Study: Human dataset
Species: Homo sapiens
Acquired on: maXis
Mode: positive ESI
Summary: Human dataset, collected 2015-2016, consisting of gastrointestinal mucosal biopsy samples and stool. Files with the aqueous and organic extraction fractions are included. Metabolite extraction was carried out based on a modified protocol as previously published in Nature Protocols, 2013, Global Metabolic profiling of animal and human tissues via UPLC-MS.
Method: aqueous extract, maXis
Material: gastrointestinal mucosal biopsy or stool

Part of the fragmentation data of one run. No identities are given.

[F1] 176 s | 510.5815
VS [>60%]: m/z 136.074
S [25-60%]: m/z 488.284 417.241 337.203 248.116 213.083 209.102 201.087 175.113 173.088 167.076 152.054 129.100 120.077 110.068 102.057
M [5-25%]: m/z 486.252 416.218 304.159 244.130 243.126 235.105 217.087 192.071 181.105 169.097 155.079 112.087

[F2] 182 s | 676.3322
VS [>60%]: m/z 110.069
S [25-60%]: m/z 203.103 155.083 129.101 127.086
M [5-25%]: m/z 619.321 601.292 564.235 562.291 544.258 456.213 369.170 313.186 292.142 270.127 258.147 235.116 231.094 217.082 207.123 201.122 195.083 187.069 178.057 168.075 159.078 156.074 152.056

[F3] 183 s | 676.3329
VS [>60%]: m/z 203.103 129.102 110.071
S [25-60%]: m/z 640.919 588.278 507.257 456.205 442.225 373.145 369.685 369.185 349.159 270.145 260.090 258.147 252.132 244.084 231.094 230.108 216.135 195.112 183.146 167.091 157.098 156.076 152.054 127.084 122.068

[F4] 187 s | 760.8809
VS [>60%]: m/z 342.129
S [25-60%]: m/z 677.972 612.337 445.244 444.246 413.166 360.137 241.080 240.135 169.097 110.071
M [5-25%]: m/z 721.945 695.979 613.346 545.796 541.305 515.269 479.248 431.179 342.168 337.181 311.175 259.092 241.134 213.088 195.078 141.102 129.100

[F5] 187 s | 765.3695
VS [>60%]: m/z 110.071
S [25-60%]: m/z 765.366 739.964 695.967 652.307 651.809 602.015 436.227 365.194 238.127
M [5-25%]: m/z 752.082 745.391 622.294 622.029 581.256 547.272 367.197 349.171 342.126 338.198 337.191 252.136 240.132 229.120 185.090 169.095 152.054 129.102

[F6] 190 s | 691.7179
VS [>60%]: m/z 602.017 342.127 240.133 169.097
S [25-60%]: m/z 540.004 413.167 354.206 343.130 311.172 259.090 241.079 141.101 129.102
M [5-25%]: m/z 622.353 604.340 581.255 550.299 546.840 523.286 479.258 360.141 337.187 316.107 275.209 199.074 195.111 152.055 110.071

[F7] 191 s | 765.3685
VS [>60%]: m/z 765.370 365.193 337.195 110.070
S [25-60%]: m/z 652.315 651.804 436.227 408.237 209.101 181.106 175.120
M [5-25%]: m/z 716.349 715.827 677.959 658.272 652.803 493.248 488.275 437.231 366.192 338.204 337.158 329.138 266.123 258.105 248.112 210.123 192.073

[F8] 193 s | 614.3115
VS [>60%]: m/z 242.148
S [25-60%]: m/z 596.799 556.347 431.133 346.207 339.199 245.071 218.149 208.093 192.074 183.145 173.093 155.081 131.118 129.104 110.072
M [5-25%]: m/z 559.255 463.228 360.095 235.098 201.082 195.110 183.079 159.090 157.106 156.076 133.064 127.085

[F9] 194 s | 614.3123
VS [>60%]: m/z 242.149
S [25-60%]: m/z 556.339 346.205 339.203 329.179 225.123 218.150 182.091 155.081 131.117 130.085
M [5-25%]: m/z 557.346 541.185 328.194 328.117 316.112 313.186 211.146 208.096 185.093 185.054 183.147 183.076 154.095 147.113 132.121 129.102 110.068

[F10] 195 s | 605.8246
VS [>60%]: m/z 156.075 129.103
S [25-60%]: m/z 326.181 286.133 286.104 258.111 242.149 240.136 229.122 227.113 217.085 215.100 198.089 187.070 175.114 155.084 144.068 143.080 130.103
M [5-25%]: m/z 602.270 417.251 397.212 287.137 286.174 215.138 201.120 197.123 189.084

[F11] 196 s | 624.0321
VS [>60%]: m/z 622.029
M [5-25%]: m/z 540.005 477.988
W [<5%]: m/z 558.016 393.970

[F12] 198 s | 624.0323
VS [>60%]: m/z 622.029
M [5-25%]: m/z 540.004 477.987
W [<5%]: m/z 558.014 393.970

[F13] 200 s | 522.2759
VS [>60%]: m/z 258.144 136.075 129.102
S [25-60%]: m/z 438.233 330.671 316.672 292.131 249.124 228.134 200.099 186.122 181.095 130.084 126.054 120.078
M [5-25%]: m/z 389.182 321.663 268.131 266.153 226.152 225.118 207.114 201.120 172.106 169.132 167.116 147.114 110.066

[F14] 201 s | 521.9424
VS [>60%]: m/z 136.075
S [25-60%]: m/z 271.139 258.146 200.100 186.123 129.101 120.081
M [5-25%]: m/z 516.241 509.267 438.233 398.201 321.664 316.672 315.163 283.176 277.115 275.170 259.142 257.159 231.110 226.152 201.121 181.094 171.109 169.133 167.118 157.099 155.078

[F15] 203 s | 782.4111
VS [>60%]: m/z 186.123
S [25-60%]: m/z 782.416 564.314 563.275 315.164 298.143 297.153 275.170 266.188 258.142 200.107 136.076 129.102 110.070
M [5-25%]: m/z 711.393 564.281 546.274 545.272 501.280 493.281 434.193 429.199 422.236 398.202 294.186 285.016 172.118 169.135

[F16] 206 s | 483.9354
VS [>60%]: m/z 171.148 110.071
S [25-60%]: m/z 481.260 266.158 228.133 186.088 156.076 129.102
M [5-25%]: m/z 482.263 447.232 414.272 319.138 299.170 257.123 217.082 209.101 199.142 186.124 181.107 181.060 172.152 171.112 166.059 158.091 157.095 143.118 141.065 120.080

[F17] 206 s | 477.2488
VS [>60%]: m/z 159.092 136.073 129.101 120.081 110.072
S [25-60%]: m/z 413.236 376.996 360.982 357.117 345.214 322.969 269.122 258.098 235.113 223.107 213.125 212.139 209.099 186.125 185.127 175.117 157.109 139.086 133.087 130.064 127.051 126.055 81.110

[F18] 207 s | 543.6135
VS [>60%]: m/z 284.123 226.154
S [25-60%]: m/z 471.326 213.086 201.121 185.091 129.101
M [5-25%]: m/z 496.285 383.193 365.141 355.198 325.224 323.171 303.112 286.138 285.124 256.167 246.182 227.157 187.070 173.128 173.057 171.112 161.091 147.112 145.061 127.049 116.071

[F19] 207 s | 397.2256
VS [>60%]: m/z 282.141 248.159 230.149 207.110 181.096 171.112 147.112 129.102 120.081
S [25-60%]: m/z 349.207 199.109 185.090 173.128 162.091 130.085 115.959
M [5-25%]: m/z 373.956 359.194 314.171 300.155 231.130 216.131 212.137 208.110 201.120 175.107 144.080 136.074

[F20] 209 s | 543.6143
VS [>60%]: m/z 284.123 226.154 213.086
S [25-60%]: m/z 471.326 201.123 185.091 129.102 127.049
M [5-25%]: m/z 496.284 383.189 355.197 325.223 314.133 306.144 303.110 286.138 285.125 246.179 240.134 227.157 183.112 173.054 171.112 161.092 147.113 145.060 143.082 116.070

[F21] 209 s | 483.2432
VS [>60%]: m/z 481.260
S [25-60%]: m/z 186.123 129.102 120.080
M [5-25%]: m/z 415.274 414.268 339.176 317.217 301.185 283.175 268.139 260.195 251.112 245.079 243.169 217.081 204.130 199.070 181.060 169.097 147.110 127.086 110.072 103.054
W [<5%]: m/z 457.253 201.089 102.054 101.073

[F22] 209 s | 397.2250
VS [>60%]: m/z 248.158 120.080
S [25-60%]: m/z 349.207 282.144 207.111 185.091 181.099 173.128 171.113 156.010 147.113 130.086 130.065 129.102 115.958 110.071
M [5-25%]: m/z 359.189 316.988 269.137 264.133 259.151 230.150 209.101 203.101 199.108 187.106 183.115 159.092

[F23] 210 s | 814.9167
VS [>60%]: m/z 814.918 471.328 456.207 355.161 286.138 284.125 226.152 171.075
S [25-60%]: m/z 642.392 578.810 578.310 472.326 438.195 428.210 411.184 384.194 373.171 342.163 326.099 258.141 246.178 240.132 229.080 201.123 185.090 183.112 147.110 129.100

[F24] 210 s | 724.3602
VS [>60%]: m/z 724.359 283.176
S [25-60%]: m/z 414.272 186.123 129.102 120.079
M [5-25%]: m/z 721.418 529.242 452.173 430.184 415.275 317.215 301.184 297.120 284.176 261.199 260.192 245.078 243.170 235.115 226.158 217.082 201.121 185.090 169.100 141.101 130.105 101.069

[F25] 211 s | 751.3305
VS [>60%]: m/z 187.143
M [5-25%]: m/z 742.814 721.364 544.256 478.223 448.252 440.201 422.171 412.196 339.146 303.121 302.183 301.187 285.019 252.110 250.118 244.162 235.117 215.138 213.087 189.093 188.150 173.091 147.110 143.116 142.119 129.101 110.071

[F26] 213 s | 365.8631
VS [>60%]: m/z 110.072
S [25-60%]: m/z 201.121 192.076 120.080
M [5-25%]: m/z 351.210 348.166 301.123 266.155 251.148 240.132 229.133 229.113 223.157 210.144 209.099 190.138 181.107 173.132 166.061 156.040 155.046 143.116 138.067 137.085 136.085 130.083 129.101 55.074

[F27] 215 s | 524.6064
VS [>60%]: m/z 201.122
S [25-60%]: m/z 226.153 213.085 129.102
M [5-25%]: m/z 471.330 325.218 312.149 298.135 286.135 285.129 284.125 256.162 240.134 229.119 227.157 226.119 199.068 187.071 185.093 181.128 161.089 156.099 156.009 155.118 155.079 143.084 141.103 116.070

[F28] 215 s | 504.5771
VS [>60%]: m/z 129.100
S [25-60%]: m/z 219.076 171.073 136.074 104.051 102.054
M [5-25%]: m/z 424.216 407.186 325.217 310.171 271.134 261.086 250.114 247.069 245.072 233.088 230.146 227.064 217.076 213.082 197.126 181.059 173.088 147.110 140.067 139.086 130.085 120.080

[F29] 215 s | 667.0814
VS [>60%]: m/z 316.108 227.062 129.100
S [25-60%]: m/z 245.073 240.129 143.116
M [5-25%]: m/z 622.020 387.145 288.114 286.098 258.102 244.125 240.091 226.115 217.079 215.135 215.100 213.084 199.067 189.084 187.068 185.089 183.146 171.110 159.073 144.064 130.047 102.053

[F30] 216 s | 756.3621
VS [>60%]: m/z 129.100
S [25-60%]: m/z 358.115
M [5-25%]: m/z 756.358 748.836 641.313 603.247 452.228 341.219 321.145 294.108 261.086 257.185 245.072 244.162 244.123 240.127 233.089 227.101 226.120 219.076 217.078 213.085 195.076 173.128 156.007 155.080 110.066 102.055

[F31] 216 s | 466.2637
VS [>60%]: m/z 315.162 298.134 129.100
S [25-60%]: m/z 235.103 226.151 201.117 130.061 120.079 110.070
M [5-25%]: m/z 366.171 355.203 341.169 338.176 323.160 316.162 276.169 244.124 226.114 218.110 201.086 200.099 198.121 187.106 185.088 183.148 175.085 167.078 127.084

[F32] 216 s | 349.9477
VS [>60%]: m/z 129.099 120.079 110.069
S [25-60%]: m/z 251.146 226.152 201.119 200.068 175.085 166.057 130.085 103.052
M [5-25%]: m/z 296.128 283.173 283.117 235.102 234.126 223.149 213.119 183.109 181.135 178.129 156.097 155.080 147.110 144.079 141.099 127.085 112.073

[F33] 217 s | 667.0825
VS [>60%]: m/z 316.109 227.062 129.100
S [25-60%]: m/z 387.145 288.114 286.099 258.104 245.073 240.130 217.079 189.085 187.068 159.074 143.115
M [5-25%]: m/z 317.111 286.134 228.064 226.114 215.135 215.098 213.084 199.068 187.103 171.109 171.073 144.063 130.048 102.054

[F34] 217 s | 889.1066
VS [>60%]: m/z 316.109
S [25-60%]: m/z 387.144 245.073 227.063
M [5-25%]: m/z 889.109 502.167 486.209 388.149 341.143 317.111 288.115 286.134 286.098 258.103 187.069 171.107 129.100
W [<5%]: m/z 603.323 520.173 487.218 389.150 373.130 289.117 246.073 240.129 217.078 159.072 143.113

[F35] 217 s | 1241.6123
VS [>60%]: m/z 1241.609 129.100
S [25-60%]: m/z 244.126 226.114
M [5-25%]: m/z 1215.112 1182.966 1180.827 1146.820 1120.013 1106.582 1041.979 1028.880 831.872 812.284 716.286 619.293 586.237 373.172 355.156 308.993 306.996 285.016 245.128 243.133 240.123 227.065 217.078 209.090

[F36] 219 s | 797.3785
VS [>60%]: m/z 242.150 131.117 129.102
S [25-60%]: m/z 631.311 560.283 431.139 339.203 329.134 313.185 258.106 243.151 225.122 214.152 208.095 201.091 136.072 102.054
M [5-25%]: m/z 769.326 722.314 443.226 230.112 213.083 211.144 200.100 183.077 175.118 173.092 155.081

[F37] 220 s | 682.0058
VS [>60%]: m/z 159.091
S [25-60%]: m/z 186.122 129.100 110.070
M [5-25%]: m/z 651.808 622.022 599.324 568.279 522.317 489.288 488.280 475.252 266.121 258.123 230.124 229.119 209.101 201.085 187.086 185.128 181.105 175.117 170.058 160.094 136.077 132.078 130.064 115.086

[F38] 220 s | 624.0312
VS [>60%]: m/z 622.029
M [5-25%]: m/z 540.005
W [<5%]: m/z 558.015 477.987 393.969

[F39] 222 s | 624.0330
VS [>60%]: m/z 622.029
M [5-25%]: m/z 540.005
W [<5%]: m/z 558.015 477.988

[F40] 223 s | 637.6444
VS [>60%]: m/z 156.075 129.102
S [25-60%]: m/z 227.101 217.079 213.087 199.107 159.095 144.066 126.055 102.053
M [5-25%]: m/z 546.257 435.232 341.175 313.152 302.168 280.122 268.133 244.127 240.132 226.121 201.122 189.085 183.116 172.117 166.085 159.076 120.078 101.069

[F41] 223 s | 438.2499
VS [>60%]: m/z 171.148 129.102 110.071
S [25-60%]: m/z 310.175 266.160 257.124 228.133 209.103 199.143 186.087 181.108 171.112 157.097
M [5-25%]: m/z 325.185 299.171 293.148 267.165 248.149 212.102 200.139 192.075 187.090 166.062 158.091 143.117 141.064 136.083 111.074

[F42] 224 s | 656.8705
VS [>60%]: m/z 171.148
S [25-60%]: m/z 447.233 310.177 199.142
M [5-25%]: m/z 656.871 635.354 558.301 557.801 518.269 448.240 426.268 341.179 328.204 327.199 299.170 283.137 266.158 257.125 249.128 228.131 209.103 200.144 181.058 172.149 171.112 136.082 129.101 110.071

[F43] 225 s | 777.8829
VS [>60%]: m/z 316.113 227.066
S [25-60%]: m/z 387.149 288.119 245.076 133.060
M [5-25%]: m/z 388.154 369.138 317.117 304.112 298.099 286.105 262.103 258.108 244.092 228.070 217.080 215.101 201.086 199.072 189.085 187.071 171.076 159.076 143.117 130.048 129.101 102.054

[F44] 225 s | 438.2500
VS [>60%]: m/z 186.087 171.148 129.102 110.071
S [25-60%]: m/z 310.173 266.161 257.125 228.134 209.101 199.143
M [5-25%]: m/z 396.196 337.193 327.199 299.169 293.147 248.148 229.134 212.101 200.143 192.076 181.105 171.112 169.061 166.060 158.091 157.099 143.115 141.065

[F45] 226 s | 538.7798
VS [>60%]: m/z 129.101
S [25-60%]: m/z 215.137
M [5-25%]: m/z 475.320 388.287 373.170 344.226 344.126 260.196 258.150 244.127 240.133 231.148 227.120 226.118 219.080 216.136 213.087 201.086 197.127 185.090 173.090 171.076 147.112 130.085 130.047 120.080 104.054 102.055

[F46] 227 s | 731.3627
VS [>60%]: m/z 242.148 129.102
S [25-60%]: m/z 339.203 313.188 243.152 225.123 131.117
M [5-25%]: m/z 674.814 609.372 580.305 538.333 452.252 410.238 399.227 381.212 342.091 226.120 222.124 214.153 213.084 211.141 208.096 200.137 184.106 183.150 183.079 182.080 172.106

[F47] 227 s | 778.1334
VS [>60%]: m/z 387.150 316.112 227.065
S [25-60%]: m/z 288.119 258.108 245.077 187.067 143.117 133.061 129.102
M [5-25%]: m/z 716.293 543.237 373.131 371.170 346.125 329.219 317.120 309.149 286.101 244.091 240.137 230.119 228.132 228.068 189.087 173.096 159.080 102.055

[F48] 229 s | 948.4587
VS [>60%]: m/z 387.150 316.113
S [25-60%]: m/z 227.065
M [5-25%]: m/z 486.216 388.157 317.118 304.110 301.150 288.118 286.101 258.106 245.076 228.067 217.080 189.087 143.118 133.061 129.102
W [<5%]: m/z 948.465 502.176 487.214 472.201 298.098 246.076 215.102 199.070 187.070 161.092

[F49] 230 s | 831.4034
VS [>60%]: m/z 316.113 242.149 129.101
S [25-60%]: m/z 652.331 581.289 387.151 313.185 245.075 227.066 201.085 131.117
M [5-25%]: m/z 831.403 641.322 442.226 410.235 388.157 360.138 339.203 288.120 258.105 243.150 225.121 219.098 213.087 212.134 200.102 187.071 133.059

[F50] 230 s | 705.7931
VS [>60%]: m/z 129.102
S [25-60%]: m/z 244.128 226.120
M [5-25%]: m/z 700.293 569.254 530.188 341.178 327.206 245.133 240.132 230.151 230.113 217.082 216.098 215.137 213.089 209.091 207.112 199.107 187.144 187.070 185.091 183.149 173.125 171.111 159.077 130.107 120.080

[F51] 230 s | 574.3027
VS [>60%]: m/z 110.070
S [25-60%]: m/z 442.277 326.180 267.108 249.097 185.094 183.148 175.116 167.090 129.104 126.056
M [5-25%]: m/z 451.189 424.245 343.205 258.148 256.154 228.143 226.155 207.125 195.088 187.106 163.952 159.089 157.095 155.084 130.067 120.081 101.068
